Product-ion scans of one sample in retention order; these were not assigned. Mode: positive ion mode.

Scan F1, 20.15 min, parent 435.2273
417.216		141,
379.733		37,
379.116		999,
361.127		249,
323.062		178,
305.035		42

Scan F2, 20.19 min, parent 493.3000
476.249		41,
475.292		36,
437.937		42,
437.198		999,
436.232		369,
435.245		35,
419.215		36,
418.210		22,
381.136		51,
380.147		41,
325.138		22,
324.173		29,
183.997		109

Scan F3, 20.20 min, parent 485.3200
468.296		70,
467.299		484,
466.327		125,
449.276		247,
447.335		168,
442.317		52,
441.175		46,
439.298		52,
429.183		146,
415.291		158,
397.220		345,
396.267		63,
385.202		119,
383.172		45,
359.166		999,
335.192		111,
316.263		47,
291.163		251,
271.139		45,
270.257		46,
177.056		61,
133.044		51

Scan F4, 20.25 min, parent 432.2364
404.322		104,
403.317		134,
385.306		89,
350.238		138,
349.234		415,
333.241		167,
332.227		79,
331.222		284,
303.229		198,
298.309		97,
288.289		160,
279.153		160,
271.282		201,
270.279		601,
261.145		119,
250.149		180,
249.145		999,
233.150		110,
221.151		242,
165.091		137,
107.025		87,
98.984		499

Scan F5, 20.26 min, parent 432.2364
423.156		52,
415.227		999,
414.280		368,
413.441		111,
404.216		57,
403.304		106,
397.246		47,
387.245		74,
376.214		106,
375.285		46,
362.233		49,
361.199		112,
350.198		113,
349.200		300,
331.217		88,
322.937		72,
320.879		105,
318.154		53,
289.078		457,
288.241		55,
273.161		123,
270.196		110

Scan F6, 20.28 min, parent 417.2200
408.133		46,
400.236		46,
399.227		409,
389.191		599,
375.165		42,
361.148		999,
347.160		97,
343.154		46,
335.229		95,
329.124		88,
323.158		41,
315.207		146,
311.097		66,
305.103		41,
297.087		91,
288.319		59,
164.987		42,
157.051		56,
129.025		166,
121.034		45,
120.021		92,
119.042		150

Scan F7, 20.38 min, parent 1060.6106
1043.638		184,
1042.511		54,
1025.901		23,
1005.603		27,
875.602		48,
833.430		999,
819.486		817,
779.413		28,
777.249		27,
741.352		21,
609.400		24,
549.372		260,
535.278		254,
493.329		36,
265.143		70,
251.131		32

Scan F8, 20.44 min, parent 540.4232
540.429		819,
523.426		999,
522.403		95,
496.404		36,
492.404		45,
358.186		222,
304.316		21,
282.136		21,
281.125		793,
195.058		406,
167.066		46,
151.071		28,
149.060		36,
139.006		27

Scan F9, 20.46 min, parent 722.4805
722.473		40,
705.476		568,
704.460		53,
662.449		140,
335.192		41,
309.108		29,
291.159		73,
221.039		29,
177.015		999

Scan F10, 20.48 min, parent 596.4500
596.454		188,
579.334		48,
578.357		98,
510.412		24,
455.310		21,
414.233		276,
338.153		27,
337.166		999,
304.264		27,
293.120		36,
286.232		22,
281.092		199,
237.053		61,
140.997		27

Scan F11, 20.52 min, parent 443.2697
426.314		38,
425.296		284,
424.371		35,
415.172		29,
397.262		26,
388.218		88,
387.201		999,
386.215		41,
373.212		26,
369.236		23,
317.143		20,
316.162		29,
288.272		106,
270.241		22,
155.035		21

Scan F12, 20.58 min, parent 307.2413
290.222		25,
289.181		57,
251.724		62,
251.055		999,
249.142		34,
201.130		702,
195.082		149,
145.047		226

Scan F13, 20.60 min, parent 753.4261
736.979		23,
736.357		440,
735.431		328,
723.452		35,
718.349		28,
717.447		39,
710.590		30,
709.750		43,
707.545		30,
693.590		23,
655.505		73,
612.457		74,
393.289		197,
392.271		269,
390.229		25,
379.355		999,
365.252		24,
364.362		28,
362.347		49,
361.323		395,
339.948		191,
263.321		22

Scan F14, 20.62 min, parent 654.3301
638.301		22,
637.364		999,
636.742		158,
635.766		39,
619.461		30,
599.302		36,
598.301		31,
520.490		27

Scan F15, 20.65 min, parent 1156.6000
1140.190		22,
1139.534		999,
1121.623		29,
1027.517		36,
1025.678		21,
963.592		24,
855.452		35

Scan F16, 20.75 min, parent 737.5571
713.283		66,
639.506		84,
376.007		68,
292.231		77,
291.235		87,
259.170		86,
248.210		81,
247.206		103,
211.038		125,
186.077		130,
185.076		196,
184.073		999,
155.011		121,
121.064		94,
103.039		726

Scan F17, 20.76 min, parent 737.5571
720.523		812,
719.492		999,
707.450		187,
702.486		168,
701.432		231,
693.443		114,
691.466		125,
681.476		260,
679.468		142,
677.530		197,
676.742		87,
639.575		369,
625.272		113,
607.370		86,
603.469		102,
596.590		100,
552.502		230,
477.506		81,
471.262		83,
453.287		117,
263.256		523,
184.179		226

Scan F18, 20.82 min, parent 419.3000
401.268		56,
363.151		898,
356.265		65,
346.175		56,
345.200		28,
318.178		22,
260.156		628,
259.155		368,
204.113		999,
203.096		978,
148.010		70,
147.025		133

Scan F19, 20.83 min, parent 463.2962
445.280		550,
407.240		999,
389.225		646,
351.161		47,
333.141		34

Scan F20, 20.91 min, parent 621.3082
603.453		34,
566.273		259,
565.275		999,
415.137		23

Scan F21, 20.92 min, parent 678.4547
678.450		28,
661.434		418,
660.537		32,
618.457		61,
335.190		39,
291.174		51,
184.006		145,
177.007		999

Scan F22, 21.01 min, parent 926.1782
909.106		109,
665.633		42,
570.097		111,
552.148		999,
524.198		26,
339.958		87

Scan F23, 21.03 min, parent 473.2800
455.255		298,
437.216		22,
417.174		311,
403.158		26,
399.188		109,
389.838		39,
389.181		999,
365.172		28,
361.127		21,
323.104		80,
311.714		21,
311.090		376,
163.095		40,
151.096		32

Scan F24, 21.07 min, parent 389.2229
389.228		682,
372.191		55,
371.245		588,
370.304		204,
361.324		68,
353.215		77,
343.213		48,
333.195		999,
332.276		834,
331.210		48,
316.326		50,
315.195		200,
314.341		88,
299.289		103,
298.290		351,
288.269		71,
287.138		56,
270.309		123,
245.073		76,
196.146		47,
137.013		54,
129.042		155

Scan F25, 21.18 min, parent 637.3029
581.241		759,
525.179		999,
469.116		334,
413.053		35,
393.085		625,
337.023		724,
295.108		47,
259.169		320,
239.046		106,
219.174		63,
203.106		22,
185.077		74,
184.073		990,
147.117		131,
125.000		22

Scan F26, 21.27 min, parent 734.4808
726.044		22,
717.636		80,
717.013		26,
716.372		195,
704.406		40,
699.431		26,
698.390		26,
681.492		22,
678.413		25,
674.459		21,
655.401		38,
637.459		30,
636.510		57,
593.460		61,
549.552		142,
496.343		28,
377.373		21,
184.984		46,
184.000		999

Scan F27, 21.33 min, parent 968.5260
951.573		487,
950.599		247,
940.398		23,
933.653		34,
932.643		49,
912.666		25,
895.645		26,
857.491		367,
853.482		78,
835.401		51,
817.482		182,
783.613		30,
759.518		36,
714.499		24,
708.428		36,
704.256		44,
703.406		999,
573.388		261,
493.259		88,
475.340		61,
419.185		89,
289.207		23

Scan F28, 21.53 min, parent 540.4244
540.430		751,
523.384		335,
522.374		420,
496.402		49,
492.411		48,
484.290		30,
383.423		29,
358.190		438,
304.228		189,
288.269		37,
286.289		38,
282.094		34,
281.119		999,
270.240		108,
253.064		61,
237.081		47,
225.049		75,
195.074		270,
167.044		144,
149.065		31,
137.030		33,
115.068		46

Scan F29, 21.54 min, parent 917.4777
899.609		182,
873.594		141,
847.442		999,
835.453		59,
657.587		121

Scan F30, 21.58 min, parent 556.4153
539.357		100,
538.333		83,
500.417		29,
415.262		125,
374.210		107,
304.250		26,
297.733		39,
297.107		659,
296.174		20,
286.243		21,
270.259		999,
241.082		29,
197.057		40,
169.038		20

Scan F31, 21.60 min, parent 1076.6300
1059.710		114,
1058.633		24,
1013.779		20,
985.521		27,
835.516		999,
834.521		495,
833.590		119,
794.977		22,
743.494		22,
611.753		25,
551.400		134,
550.369		182,
549.323		143,
266.314		67,
265.184		65

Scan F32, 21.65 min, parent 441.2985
424.259		190,
423.284		370,
413.338		89,
395.278		74,
385.208		693,
384.225		71,
380.267		104,
368.220		999,
367.216		163,
357.174		135,
339.205		129,
329.151		630,
315.133		581,
311.194		85,
288.242		136,
273.073		128,
231.085		716,
195.077		378,
175.062		78,
167.089		80,
149.057		97,
139.027		74

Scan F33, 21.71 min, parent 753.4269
736.445		427,
735.600		337,
734.884		60,
723.469		25,
718.482		27,
717.449		28,
710.570		48,
697.463		32,
694.441		31,
655.574		92,
612.595		70,
568.381		26,
396.445		24,
393.357		212,
392.374		249,
390.378		25,
379.344		999,
365.310		36,
364.325		39,
362.330		79,
361.422		330,
339.957		148

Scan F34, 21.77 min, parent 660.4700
513.312		215,
512.308		122,
457.247		173,
456.246		148,
419.195		205,
418.193		219,
417.189		90,
401.185		286,
400.182		345,
399.179		117,
365.257		91,
364.255		156,
363.253		90,
352.209		74,
309.196		474,
308.193		872,
307.189		635,
253.133		409,
252.131		937,
251.127		999,
219.173		57,
184.073		705

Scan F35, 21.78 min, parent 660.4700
660.478		21,
643.472		62,
642.584		34,
630.418		21,
625.464		55,
587.315		272,
586.245		84,
569.404		59,
537.219		39,
531.333		999,
530.360		485,
529.397		91,
513.348		87,
512.319		45,
475.260		116,
474.258		83,
473.261		23

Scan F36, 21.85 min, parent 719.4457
600.365		47,
582.355		42,
544.301		254,
526.291		143,
516.222		49,
488.239		999,
470.229		201,
432.177		307,
414.166		74,
378.238		42,
368.169		87,
340.187		316,
323.185		75,
322.177		61,
312.108		71,
267.122		119,
237.111		60,
232.182		94,
219.174		231,
185.077		51,
184.073		417,
176.119		439

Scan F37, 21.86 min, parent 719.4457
656.434		101,
638.438		28,
600.340		197,
590.185		48,
582.370		22,
572.273		29,
544.918		48,
544.288		999,
534.203		193,
516.216		113,
488.241		197,
478.122		56,
460.142		21,
368.160		32,
366.206		32,
267.076		21,
184.000		21

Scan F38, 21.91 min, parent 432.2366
386.309		132,
385.307		363,
369.277		85,
361.241		257,
349.269		163,
341.283		106,
331.222		80,
330.246		101,
329.244		199,
316.232		410,
315.228		999,
303.229		194,
299.200		153,
279.192		476,
279.156		76,
273.221		283,
270.278		107,
245.150		246,
233.150		394,
172.141		539,
171.138		892,
147.080		271

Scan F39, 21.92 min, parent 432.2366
422.993		150,
415.216		559,
414.264		397,
413.478		96,
385.366		152,
376.202		182,
369.264		175,
362.286		83,
361.244		311,
349.224		96,
330.274		63,
329.345		91,
322.911		99,
320.903		150,
317.232		72,
316.277		76,
315.219		165,
279.178		68,
273.169		999,
172.081		189,
171.081		219,
147.008		392

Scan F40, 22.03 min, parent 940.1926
923.115		113,
584.160		139,
566.167		999,
538.185		22,
339.956		86

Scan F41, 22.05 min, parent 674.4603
658.903		56,
657.899		80,
596.933		65,
527.303		80,
521.241		37,
471.235		52,
433.185		182,
415.173		268,
370.168		36,
323.185		227,
307.189		306,
290.741		36,
267.122		456,
251.127		363,
221.116		78,
216.091		49,
215.088		160,
209.770		35,
206.223		40,
184.073		999,
165.054		47,
119.891		35

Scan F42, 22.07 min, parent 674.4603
657.405		78,
656.350		129,
639.474		24,
601.311		156,
583.440		20,
545.294		999,
543.993		32,
533.495		21,
527.363		53,
489.203		455,
433.178		63,
183.974		37

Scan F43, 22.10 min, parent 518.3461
336.876		406,
283.284		360,
262.252		999,
249.772		315,
194.129		418,
189.801		302,
152.139		424

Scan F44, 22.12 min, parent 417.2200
399.232		232,
389.203		787,
375.164		53,
361.144		999,
347.130		61,
343.124		26,
323.130		39,
311.110		78,
305.047		34,
297.102		78,
129.964		32,
129.031		299,
121.045		28,
120.032		26,
119.037		39

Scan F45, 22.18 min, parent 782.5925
765.503		343,
764.522		318,
755.852		30,
747.665		81,
726.535		94,
724.549		122,
723.534		999,
719.533		35,
641.558		131,
628.692		55,
627.544		31,
626.643		38,
605.559		35,
599.525		165,
597.623		75,
529.421		34,
445.291		111,
420.471		44,
408.429		150,
407.439		38,
392.303		29,
184.015		341

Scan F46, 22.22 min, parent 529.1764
512.163		999,
511.535		415,
510.393		107,
493.316		32,
485.419		27,
473.269		717,
472.263		41,
456.298		63,
455.286		207,
413.301		24,
403.220		52,
399.258		23,
388.235		85,
387.243		122,
339.976		92,
335.257		28,
329.159		37,
315.117		30,
304.323		26,
270.191		36,
269.114		42,
155.072		77

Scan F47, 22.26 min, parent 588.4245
579.250		95,
571.316		999,
570.408		801,
553.360		305,
552.414		112,
545.279		91,
544.390		75,
542.389		102,
532.286		222,
515.411		97,
485.366		106,
473.261		83,
459.360		431,
447.350		117,
441.383		96,
425.386		177,
403.211		81,
392.295		79,
304.259		91,
288.316		88,
270.193		111,
132.114		175

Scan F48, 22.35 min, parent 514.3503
506.101		37,
505.367		42,
497.337		388,
496.460		175,
495.463		63,
479.277		33,
469.288		36,
468.323		26,
459.304		21,
458.266		73,
444.342		37,
443.332		93,
441.235		999,
400.363		21,
399.337		48,
385.189		68,
329.039		23,
316.307		29,
288.265		81,
271.212		60,
270.221		305,
227.142		21

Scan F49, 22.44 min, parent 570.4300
562.040		64,
553.402		493,
552.410		999,
526.483		164,
522.420		57,
514.297		146,
388.215		530,
372.261		64,
361.243		275,
360.228		689,
359.222		164,
358.231		61,
330.320		76,
311.139		813,
304.246		422,
288.332		67,
286.117		75,
283.133		146,
282.124		76,
281.195		55,
270.231		272,
184.011		77

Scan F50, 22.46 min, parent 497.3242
497.322		340,
480.307		168,
479.284		689,
461.170		96,
459.302		40,
453.434		44,
451.304		118,
442.258		92,
441.225		999,
440.363		28,
397.254		26,
395.247		38,
385.286		38,
381.212		77,
367.234		75,
342.351		67,
341.405		22,
311.043		23,
288.358		24,
271.303		23,
185.114		23,
184.039		46

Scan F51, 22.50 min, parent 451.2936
451.290		609,
433.283		20,
421.284		28,
415.317		999,
397.307		25,
381.216		109,
351.205		177,
345.239		61,
315.228		95

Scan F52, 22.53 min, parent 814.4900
629.547		166,
342.305		24,
341.303		41,
207.997		108,
185.076		49,
184.073		999,
135.080		30,
133.085		39,
120.966		25,
109.101		22,
95.086		30

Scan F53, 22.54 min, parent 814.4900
797.520		379,
796.571		149,
699.305		23,
673.576		30,
629.580		999,
628.582		54,
627.559		42,
573.388		41,
549.318		255,
184.028		64

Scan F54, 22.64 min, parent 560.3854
543.390		999,
542.346		327,
525.357		62,
524.406		59,
514.407		39,
504.216		86,
501.382		34,
490.392		78,
489.409		83,
459.350		28,
446.388		47,
445.380		88,
419.288		97,
417.172		221,
397.376		26,
343.248		103,
335.270		32,
291.226		75,
288.345		33,
253.162		26,
243.079		51,
235.034		43

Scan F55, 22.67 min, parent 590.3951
560.373		31,
291.231		159,
247.205		95,
209.117		43,
177.113		49,
177.091		999,
165.091		58,
164.960		20,
149.097		25,
147.080		30,
135.080		27,
133.085		228,
133.064		232,
132.138		584,
121.064		42

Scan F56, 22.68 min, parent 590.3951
573.401		999,
572.419		66,
560.531		26,
555.403		25,
530.342		29,
449.341		23,
447.277		52,
177.020		207,
132.066		217

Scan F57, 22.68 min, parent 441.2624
423.287		54,
405.277		40,
403.238		152,
395.293		38,
385.193		999,
339.231		62,
335.200		100,
329.131		357,
289.293		60,
288.289		344,
287.145		37,
283.169		37,
271.282		35,
270.278		200,
233.154		38,
153.091		134,
133.064		38,
125.096		73,
121.065		67,
111.044		55,
109.101		37,
107.085		40

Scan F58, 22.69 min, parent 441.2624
424.250		37,
423.287		272,
422.402		36,
413.252		42,
405.219		28,
395.377		33,
385.212		999,
371.211		20,
367.198		47,
357.223		23,
339.202		41,
335.176		25,
329.120		102,
327.192		21,
315.161		216,
288.274		83,
287.074		21,
270.245		32

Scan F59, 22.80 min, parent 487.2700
451.294		999,
421.284		21,
415.317		153,
387.182		20,
381.216		135,
351.205		185,
315.228		30

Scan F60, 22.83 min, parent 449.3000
434.328		38,
432.301		182,
431.328		312,
430.417		36,
421.299		188,
419.290		98,
413.305		201,
407.264		92,
403.356		45,
394.232		38,
393.218		999,
392.257		57,
391.365		40,
379.154		76,
375.282		38,
365.288		65,
351.234		47,
343.283		54,
337.157		94,
299.239		82,
239.104		194,
133.043		47

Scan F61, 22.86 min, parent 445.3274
445.322		257,
428.910		68,
427.290		213,
415.294		128,
389.208		189,
346.241		30,
345.220		999,
288.251		40

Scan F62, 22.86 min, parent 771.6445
669.525		21,
599.500		21,
577.520		22,
495.659		21,
487.509		21,
459.246		44,
433.231		35,
339.290		36,
207.998		24,
195.002		147,
185.077		104,
184.073		999,
163.105		23,
133.085		76

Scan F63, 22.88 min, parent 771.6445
754.569		999,
753.506		580,
741.516		60,
736.576		59,
735.768		72,
729.584		77,
727.594		63,
712.538		66,
711.519		53,
680.422		48,
674.627		46,
673.501		128,
630.548		159,
599.607		87,
586.569		95,
461.325		54,
459.250		95,
433.281		97,
408.218		58,
407.229		49,
339.229		69,
184.044		293

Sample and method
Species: Homo sapiens
MS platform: LTQ Orbitrap Velos
Preparation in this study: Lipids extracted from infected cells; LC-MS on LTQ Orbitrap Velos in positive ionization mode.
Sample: method: lipidomics, positive ionization, LTQ Orbitrap Velos; treatment: icSARS-CoV infection; strain: 2B4; dose: MOI 5; time: 72 h post-infection; material: cells
Data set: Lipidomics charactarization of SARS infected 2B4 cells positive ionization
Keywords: proteomics
